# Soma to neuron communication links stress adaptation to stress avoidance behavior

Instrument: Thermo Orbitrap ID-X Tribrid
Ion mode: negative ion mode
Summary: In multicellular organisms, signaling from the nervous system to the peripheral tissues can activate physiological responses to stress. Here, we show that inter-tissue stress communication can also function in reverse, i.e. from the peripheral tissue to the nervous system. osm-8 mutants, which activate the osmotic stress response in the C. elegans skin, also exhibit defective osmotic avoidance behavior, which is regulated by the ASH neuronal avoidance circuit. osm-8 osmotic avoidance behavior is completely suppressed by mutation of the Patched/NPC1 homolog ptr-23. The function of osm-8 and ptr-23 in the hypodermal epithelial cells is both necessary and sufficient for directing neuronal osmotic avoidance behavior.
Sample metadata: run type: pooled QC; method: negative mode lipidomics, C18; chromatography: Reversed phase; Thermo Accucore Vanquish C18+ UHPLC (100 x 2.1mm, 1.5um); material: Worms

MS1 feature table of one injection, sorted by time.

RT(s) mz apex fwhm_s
42 335.127 4.5e4 7
43 298.943 8.0e4 10
43 507.281 4.2e4 14
45 296.082 1.9e5 11
45 356.103 1.5e5 10
45 267.124 1.1e5 23
45 295.118 1.1e5 16
45 385.088 8.6e4 5
45 311.113 6.8e4 27
45 251.092 6.0e4 16
45 265.108 6.0e4 15
45 291.078 5.5e4 10
45 300.182 5.1e4 11
45 535.312 4.2e4 17
46 351.203 3.8e5 6
46 297.134 2.6e5 16
46 414.213 2.2e5 8
46 333.149 1.3e5 5
46 256.155 1.3e5 12
46 307.011 9.4e4 12
46 324.109 7.8e4 11
46 281.103 6.9e4 24
46 293.103 5.2e4 13
48 485.193 1.8e5 8
48 314.234 9.5e4 11
48 282.171 8.5e4 9
48 275.129 6.3e4 19
48 385.150 4.6e4 15
49 331.212 2.6e5 9
49 261.113 1.2e5 21
49 443.146 7.3e4 9
49 673.429 7.0e4 6
49 319.155 6.8e4 14
49 377.255 6.7e4 12
49 274.202 5.4e4 8
49 316.213 5.0e4 11
49 309.134 5.0e4 20
49 455.228 4.7e4 15
49 625.429 4.4e4 9
49 291.123 4.2e4 13
